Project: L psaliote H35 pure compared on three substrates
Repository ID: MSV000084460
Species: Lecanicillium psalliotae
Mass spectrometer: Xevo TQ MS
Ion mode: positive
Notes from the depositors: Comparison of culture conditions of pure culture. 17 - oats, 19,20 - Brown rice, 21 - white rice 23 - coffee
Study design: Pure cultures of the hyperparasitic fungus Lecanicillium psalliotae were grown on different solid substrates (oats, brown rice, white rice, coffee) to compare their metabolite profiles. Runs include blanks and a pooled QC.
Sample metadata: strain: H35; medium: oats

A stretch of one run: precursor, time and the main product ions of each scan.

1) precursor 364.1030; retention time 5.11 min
# LARGE
156.982 / 170.995 / 211.094 / 241.047 / 303.190 / 322.111 / 323.135 / 345.110 / 346.120 / 349.070

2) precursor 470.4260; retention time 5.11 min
# SMALL
156.137 / 157.144 / 284.114 / 285.201 / 429.177 / 432.202 / 433.199 / 453.408
# MEDIUM
431.196
# LARGE
470.431

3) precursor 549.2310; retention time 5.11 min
# MEDIUM
217.966 / 351.161 / 531.203 / 533.197 / 533.487
# LARGE
369.171 / 376.098 / 377.101 / 387.177 / 532.484

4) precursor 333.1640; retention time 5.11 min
# LARGE
238.024 / 253.049 / 291.097 / 293.084 / 315.195 / 316.200 / 316.217 / 317.099 / 317.211 / 333.161

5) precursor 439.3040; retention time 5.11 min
# LARGE
165.092 / 238.064 / 289.152 / 342.116 / 353.202 / 359.132 / 360.137 / 402.294 / 410.697 / 422.294

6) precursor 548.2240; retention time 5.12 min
# SMALL
533.485
# MEDIUM
217.966 / 351.160 / 358.084 / 369.173 / 377.099 / 387.174 / 389.182
# LARGE
376.097 / 532.484

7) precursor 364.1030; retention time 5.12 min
# MEDIUM
170.995 / 279.108 / 303.192 / 317.170 / 347.129 / 348.205 / 349.201
# LARGE
275.073 / 277.083 / 279.087

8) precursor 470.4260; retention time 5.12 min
# SMALL
156.140 / 353.198 / 387.180 / 413.191 / 416.236
# MEDIUM
429.174 / 432.201 / 433.197
# LARGE
431.193 / 470.432

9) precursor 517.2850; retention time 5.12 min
# MEDIUM
155.072
# LARGE
173.083 / 301.143 / 337.224 / 339.211 / 355.239 / 483.233 / 488.271 / 500.230 / 501.237

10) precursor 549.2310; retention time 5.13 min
# MEDIUM
217.968 / 351.162 / 385.154 / 533.489
# LARGE
369.173 / 376.096 / 377.100 / 387.173 / 389.181 / 532.484

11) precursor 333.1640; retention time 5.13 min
# LARGE
251.070 / 261.227 / 293.077 / 293.125 / 293.201 / 299.162 / 315.196 / 316.183 / 317.169 / 333.164

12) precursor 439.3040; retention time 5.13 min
# MEDIUM
380.242 / 423.252
# LARGE
222.070 / 238.065 / 239.071 / 342.119 / 351.161 / 353.199 / 368.169 / 369.174

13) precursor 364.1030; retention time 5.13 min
# MEDIUM
170.992 / 275.073 / 278.089 / 280.092 / 323.082 / 349.178 / 350.209
# LARGE
277.089 / 279.092 / 303.193

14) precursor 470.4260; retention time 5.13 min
# LARGE
246.046 / 376.029 / 387.183 / 389.193 / 429.185 / 431.176 / 431.204 / 432.753 / 433.165 / 433.209

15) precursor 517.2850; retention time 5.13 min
# MEDIUM
275.160 / 483.234
# LARGE
301.145 / 337.223 / 339.202 / 339.217 / 355.238 / 488.266 / 500.231 / 501.247

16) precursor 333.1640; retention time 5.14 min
# MEDIUM
280.020
# LARGE
265.001 / 267.019 / 279.017 / 293.034 / 295.050 / 296.042 / 315.198 / 316.228 / 333.162

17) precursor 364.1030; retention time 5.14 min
# MEDIUM
81.072 / 179.075 / 273.180 / 277.091 / 303.189 / 327.166
# LARGE
170.994 / 279.094 / 283.096 / 295.095

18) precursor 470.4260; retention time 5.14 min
# MEDIUM
390.182 / 451.283
# LARGE
159.123 / 284.181 / 319.207 / 387.184 / 389.187 / 392.188 / 437.135 / 451.312

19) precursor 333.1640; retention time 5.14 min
# MEDIUM
316.231 / 318.238
# LARGE
265.002 / 275.199 / 279.017 / 291.084 / 293.032 / 295.048 / 315.191 / 333.161

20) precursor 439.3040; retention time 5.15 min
# MEDIUM
289.211
# LARGE
145.096 / 238.063 / 268.074 / 353.207 / 359.136 / 401.191 / 407.219 / 421.252 / 423.326

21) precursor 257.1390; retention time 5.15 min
# LARGE
91.057 / 145.102 / 147.117 / 149.134 / 155.089 / 159.118 / 216.052 / 218.043 / 219.136 / 239.181

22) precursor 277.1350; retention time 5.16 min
# SMALL
95.086 / 121.102 / 133.103 / 135.118 / 149.133 / 179.110 / 259.205
# MEDIUM
201.047 / 236.172
# LARGE
235.170

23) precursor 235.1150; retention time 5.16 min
# SMALL
107.048
# MEDIUM
149.022 / 169.106 / 183.113 / 193.008 / 197.008 / 197.931 / 220.123
# LARGE
179.105 / 195.924

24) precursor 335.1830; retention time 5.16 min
# MEDIUM
318.254
# LARGE
218.047 / 253.047 / 255.063 / 263.163 / 293.081 / 294.089 / 295.100 / 296.100 / 319.129

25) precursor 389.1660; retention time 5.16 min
# MEDIUM
132.065 / 329.173 / 347.158 / 348.135 / 350.146 / 350.177
# LARGE
347.128 / 349.146 / 351.157 / 351.185

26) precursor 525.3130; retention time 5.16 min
# MEDIUM
91.052 / 300.301 / 319.193 / 335.149 / 353.164 / 451.165 / 506.470 / 509.282 / 509.448
# LARGE
508.448

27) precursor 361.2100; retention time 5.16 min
# SMALL
182.113 / 302.190 / 344.181
# MEDIUM
264.001 / 279.067 / 279.237 / 296.973 / 297.968 / 361.213
# LARGE
295.972

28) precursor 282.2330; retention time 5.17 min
# LARGE
148.075 / 172.864 / 187.004 / 213.891 / 241.102 / 252.270 / 264.260 / 264.282 / 265.266 / 267.174

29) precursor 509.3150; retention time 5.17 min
# LARGE
170.151 / 227.139 / 282.984 / 328.102 / 330.103 / 405.121 / 447.311 / 491.283 / 491.310 / 494.430

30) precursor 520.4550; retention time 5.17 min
# LARGE
133.065 / 156.138 / 184.167 / 225.043 / 306.249 / 317.192 / 332.171 / 393.264 / 394.262 / 479.195

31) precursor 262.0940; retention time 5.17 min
# LARGE
93.071 / 133.099 / 159.118 / 162.130 / 193.047 / 196.069 / 219.094 / 224.019 / 243.207 / 246.113

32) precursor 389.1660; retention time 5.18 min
# MEDIUM
347.163 / 348.135 / 351.210 / 352.171
# LARGE
347.133 / 349.143 / 349.168 / 350.151 / 351.160 / 351.183

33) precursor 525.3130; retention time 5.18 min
# LARGE
133.065 / 136.063 / 184.172 / 192.013 / 479.084 / 485.103 / 506.472 / 508.443 / 508.488 / 511.229

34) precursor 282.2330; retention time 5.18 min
# LARGE
171.003 / 185.139 / 187.005 / 197.126 / 211.108 / 241.167 / 252.275 / 264.268 / 267.170 / 282.237

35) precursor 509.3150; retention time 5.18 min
# LARGE
183.034 / 242.130 / 278.092 / 349.094 / 350.117 / 448.344 / 479.257 / 482.240 / 491.255 / 507.288

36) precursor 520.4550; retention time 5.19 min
# MEDIUM
177.057 / 210.122 / 217.146 / 361.225 / 438.218 / 483.280
# LARGE
393.258 / 394.270 / 489.156 / 520.451

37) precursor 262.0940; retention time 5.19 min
# LARGE
153.130 / 163.075 / 178.964 / 180.021 / 180.960 / 184.000 / 193.048 / 223.016 / 238.066 / 243.215

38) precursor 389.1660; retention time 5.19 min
# SMALL
307.101 / 348.160
# MEDIUM
263.130 / 347.134 / 348.134 / 350.152 / 352.183
# LARGE
349.147 / 351.157 / 351.185

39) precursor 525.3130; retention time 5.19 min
# LARGE
137.079 / 184.173 / 185.118 / 200.167 / 258.260 / 351.128 / 435.041 / 489.286 / 508.454 / 509.480

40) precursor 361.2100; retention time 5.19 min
# LARGE
95.087 / 160.087 / 261.219 / 275.106 / 279.106 / 279.234 / 295.971 / 298.310 / 301.172 / 340.322

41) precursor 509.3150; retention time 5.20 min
# SMALL
218.024 / 240.123 / 242.054 / 252.942 / 308.065 / 351.181 / 367.108
# MEDIUM
409.252 / 490.436
# LARGE
509.307

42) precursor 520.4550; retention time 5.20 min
# LARGE
203.151 / 257.190 / 262.103 / 281.128 / 335.223 / 359.189 / 393.278 / 467.271 / 477.230 / 505.300

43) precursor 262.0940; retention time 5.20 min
# LARGE
93.069 / 95.087 / 107.090 / 145.102 / 180.989 / 222.015 / 223.079 / 243.208 / 243.219 / 246.143

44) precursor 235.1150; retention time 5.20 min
# LARGE
133.108 / 148.983 / 153.005 / 163.109 / 178.994 / 183.115 / 195.931 / 197.017 / 197.130 / 220.124

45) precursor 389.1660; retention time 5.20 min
# SMALL
309.173 / 347.122 / 371.239
# MEDIUM
263.132 / 347.142 / 348.145 / 350.148 / 352.181
# LARGE
349.149 / 351.180

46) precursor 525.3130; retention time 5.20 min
# MEDIUM
184.171 / 241.233 / 335.222 / 353.170 / 421.204 / 508.448 / 509.426 / 509.465 / 510.459
# LARGE
200.166

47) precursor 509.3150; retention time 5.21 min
# SMALL
280.015 / 331.821 / 350.191 / 379.135 / 454.267 / 472.112 / 475.360
# MEDIUM
419.078 / 493.479
# LARGE
509.309

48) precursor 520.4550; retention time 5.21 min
# MEDIUM
199.043 / 245.147 / 421.250 / 493.248
# LARGE
180.073 / 180.129 / 335.215 / 359.174 / 391.184 / 520.449

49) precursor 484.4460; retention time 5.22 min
# SMALL
171.158 / 298.272 / 445.204 / 453.247 / 454.252 / 466.439 / 467.420
# MEDIUM
170.154
# LARGE
484.448

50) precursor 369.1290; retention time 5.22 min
# LARGE
81.068 / 170.995 / 185.013 / 187.008 / 281.064 / 281.088 / 291.115 / 329.173 / 330.134 / 351.146

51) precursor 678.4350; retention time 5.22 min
# MEDIUM
236.048 / 268.074 / 278.097 / 350.154
# LARGE
238.065 / 297.078 / 366.157 / 367.157 / 368.165 / 369.166

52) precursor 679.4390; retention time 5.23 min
# MEDIUM
338.152 / 352.169 / 506.268 / 524.277
# LARGE
238.065 / 297.078 / 350.156 / 367.157 / 368.165 / 369.166

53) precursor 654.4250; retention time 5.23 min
# SMALL
303.195 / 321.198 / 357.220 / 367.156 / 618.442 / 635.439 / 635.462 / 636.448
# MEDIUM
340.218
# LARGE
339.212

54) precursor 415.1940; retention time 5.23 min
# MEDIUM
119.085 / 119.093 / 271.206 / 374.152 / 374.171 / 377.162
# LARGE
371.155 / 372.158 / 373.157 / 375.159

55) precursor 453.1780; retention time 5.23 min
# LARGE
151.108 / 184.174 / 266.099 / 302.147 / 319.225 / 353.231 / 371.155 / 382.186 / 417.220 / 437.273

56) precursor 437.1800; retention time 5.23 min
# MEDIUM
138.104 / 147.111 / 213.044 / 323.089 / 351.162 / 397.160 / 421.296
# LARGE
353.206 / 395.189 / 399.160

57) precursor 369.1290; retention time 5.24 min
# LARGE
156.982 / 170.994 / 172.993 / 185.019 / 185.095 / 201.032 / 216.056 / 290.102 / 330.133 / 331.137

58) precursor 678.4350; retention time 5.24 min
# MEDIUM
351.161
# LARGE
238.067 / 278.097 / 297.078 / 350.156 / 364.169 / 366.153 / 367.156 / 368.165 / 369.171

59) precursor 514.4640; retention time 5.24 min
# SMALL
185.031 / 186.152 / 200.164 / 312.295 / 363.155 / 373.161 / 459.298 / 473.076 / 496.346
# LARGE
514.458

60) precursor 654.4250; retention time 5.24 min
# SMALL
227.126 / 321.196 / 357.218 / 410.106 / 430.134 / 486.154
# MEDIUM
340.215 / 412.116 / 635.449
# LARGE
339.211

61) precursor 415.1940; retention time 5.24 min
# MEDIUM
97.103 / 217.053 / 271.209 / 333.150 / 374.171 / 375.162 / 377.175
# LARGE
371.153 / 372.157 / 373.159

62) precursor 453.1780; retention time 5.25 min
# LARGE
217.129 / 227.127 / 254.266 / 301.225 / 303.115 / 371.161 / 393.132 / 402.841 / 413.157 / 413.242

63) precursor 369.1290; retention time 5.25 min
# LARGE
185.012 / 199.038 / 291.104 / 297.105 / 327.082 / 330.129 / 331.132 / 331.166 / 351.159 / 352.152

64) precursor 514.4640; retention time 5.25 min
# SMALL
186.146 / 189.877 / 333.151 / 335.153 / 337.151 / 433.129 / 438.311 / 498.284 / 512.468
# LARGE
514.458

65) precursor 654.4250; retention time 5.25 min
# MEDIUM
340.216 / 366.126 / 410.107 / 413.127 / 430.124 / 468.144 / 469.154
# LARGE
227.127 / 339.211 / 412.115

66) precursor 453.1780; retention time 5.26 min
# LARGE
155.072 / 184.173 / 228.233 / 279.211 / 317.175 / 319.225 / 412.164 / 435.250 / 435.286 / 437.313

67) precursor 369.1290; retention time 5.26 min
# LARGE
131.086 / 185.013 / 281.069 / 327.077 / 327.189 / 328.140 / 328.157 / 328.249 / 333.205 / 351.170

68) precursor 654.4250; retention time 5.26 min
# LARGE
81.068 / 227.133 / 339.205 / 348.134 / 368.111 / 412.111 / 412.125 / 413.123 / 415.148 / 468.141

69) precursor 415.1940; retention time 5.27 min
# MEDIUM
119.085 / 159.130
# LARGE
97.102 / 154.124 / 171.104 / 227.128 / 333.152 / 371.154 / 377.184 / 399.262

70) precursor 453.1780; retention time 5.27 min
# LARGE
133.100 / 164.125 / 193.049 / 201.027 / 328.161 / 365.126 / 371.128 / 415.161 / 435.243 / 436.249

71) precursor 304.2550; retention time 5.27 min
# SMALL
223.042 / 287.169 / 289.186 / 297.759
# MEDIUM
91.054 / 213.244
# LARGE
212.239 / 304.259

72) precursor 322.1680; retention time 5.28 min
# SMALL
135.118 / 243.211 / 262.226 / 283.119 / 305.249 / 306.198
# MEDIUM
261.219 / 286.182 / 305.194
# LARGE
304.190

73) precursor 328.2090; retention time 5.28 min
# SMALL
196.204 / 292.233
# MEDIUM
214.046 / 239.210 / 301.262 / 310.235 / 310.310 / 311.313
# LARGE
213.053 / 300.253

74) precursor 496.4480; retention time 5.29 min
# SMALL
85.021 / 168.139 / 182.152 / 243.132 / 298.270 / 317.176 / 335.254 / 479.263 / 482.358
# LARGE
496.447

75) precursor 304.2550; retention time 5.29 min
# MEDIUM
159.108 / 177.976 / 213.243 / 276.197 / 286.177 / 286.190 / 287.164 / 289.182
# LARGE
91.054 / 212.236

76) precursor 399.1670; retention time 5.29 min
# MEDIUM
97.103 / 319.185 / 357.180 / 381.212
# LARGE
120.966 / 317.180 / 319.214 / 353.186 / 356.068 / 360.109

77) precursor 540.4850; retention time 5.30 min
# MEDIUM
278.144 / 523.440 / 523.469 / 524.485 / 525.478
# LARGE
198.151 / 200.167 / 400.391 / 509.273 / 522.466

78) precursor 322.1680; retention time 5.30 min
# MEDIUM
137.978 / 239.040 / 240.061 / 281.076 / 287.166 / 305.188 / 305.206 / 306.205
# LARGE
241.052 / 304.193

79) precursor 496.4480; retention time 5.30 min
# SMALL
180.146 / 184.171 / 269.048 / 298.279 / 317.178 / 335.252 / 415.157 / 478.114 / 478.424
# LARGE
496.445

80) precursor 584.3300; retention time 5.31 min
# MEDIUM
370.217 / 382.332 / 383.338 / 407.327 / 461.214 / 566.518 / 584.337
# LARGE
170.153 / 384.347 / 582.520

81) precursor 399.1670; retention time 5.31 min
# LARGE
120.965 / 122.071 / 264.736 / 312.961 / 317.182 / 319.216 / 352.213 / 360.125 / 361.194 / 383.229

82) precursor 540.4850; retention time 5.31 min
# MEDIUM
180.138 / 184.170 / 198.154 / 200.165 / 400.393 / 426.364 / 462.337 / 523.467 / 524.481
# LARGE
522.463

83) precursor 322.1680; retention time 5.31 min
# MEDIUM
154.120 / 185.061 / 241.054 / 243.887 / 281.109 / 284.289 / 286.175 / 303.183 / 305.191
# LARGE
304.193

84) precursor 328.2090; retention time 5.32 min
# MEDIUM
247.062 / 312.329
# LARGE
212.221 / 217.026 / 246.016 / 251.040 / 286.094 / 289.048 / 310.312 / 311.228

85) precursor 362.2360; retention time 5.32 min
# MEDIUM
215.153 / 228.034 / 283.729 / 302.172 / 302.197 / 347.216
# LARGE
281.120 / 283.264 / 340.322 / 362.232

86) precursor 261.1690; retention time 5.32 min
# MEDIUM
107.085 / 121.103 / 147.119 / 173.135 / 193.047 / 224.066 / 248.105 / 261.166
# LARGE
206.050 / 248.091

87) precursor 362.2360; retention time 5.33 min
# MEDIUM
102.091 / 121.107 / 281.123 / 283.257 / 302.189 / 303.196 / 325.103 / 344.188
# LARGE
340.322 / 341.325

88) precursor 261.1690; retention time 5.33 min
# LARGE
133.000 / 149.136 / 161.136 / 179.022 / 190.019 / 206.050 / 240.055 / 245.224 / 248.100 / 261.173

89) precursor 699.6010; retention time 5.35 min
# SMALL
264.135 / 307.251 / 307.266 / 369.166 / 375.195 / 377.245 / 388.185
# MEDIUM
324.291 / 377.263
# LARGE
376.259

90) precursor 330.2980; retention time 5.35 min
# LARGE
251.092 / 268.303 / 269.299 / 312.329

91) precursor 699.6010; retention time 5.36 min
# MEDIUM
133.065 / 235.045 / 324.285 / 367.190 / 369.163 / 376.191 / 389.177 / 683.425
# LARGE
376.260 / 387.177

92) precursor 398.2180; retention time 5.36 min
# LARGE
245.015 / 281.104 / 293.213 / 341.228 / 357.118 / 358.112 / 359.125 / 361.148 / 361.166 / 379.303

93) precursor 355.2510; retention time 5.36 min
# LARGE
81.074 / 95.086 / 245.232 / 254.866 / 260.206 / 281.247 / 312.289 / 316.930 / 337.197 / 337.329

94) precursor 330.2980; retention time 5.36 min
# SMALL
105.071 / 131.006 / 250.070
# MEDIUM
251.084 / 261.147 / 269.304 / 293.070 / 312.324 / 315.228
# LARGE
268.300

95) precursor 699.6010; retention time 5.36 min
# MEDIUM
377.253 / 386.189 / 389.185 / 542.288 / 683.415
# LARGE
369.169 / 376.256 / 386.172 / 387.180 / 685.421

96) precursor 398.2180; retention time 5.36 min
# LARGE
111.084 / 145.103 / 226.890 / 269.235 / 269.912 / 281.048 / 317.172 / 343.133 / 359.172 / 360.214

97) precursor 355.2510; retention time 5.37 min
# LARGE
245.223 / 254.869 / 268.304 / 272.876 / 310.094 / 317.117 / 322.277 / 323.290 / 338.304 / 339.210

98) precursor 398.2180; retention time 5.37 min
# LARGE
258.055 / 295.269 / 297.113 / 317.169 / 355.149 / 361.102 / 363.120 / 365.179 / 369.100 / 398.216

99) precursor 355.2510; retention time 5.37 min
# MEDIUM
108.089 / 164.875 / 282.249 / 310.081 / 323.271 / 338.098 / 339.098
# LARGE
254.864 / 310.097 / 322.274

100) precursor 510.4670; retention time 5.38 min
# SMALL
170.148 / 170.159 / 182.154 / 183.155 / 184.172 / 200.161 / 312.290 / 493.419 / 493.445
# LARGE
510.463
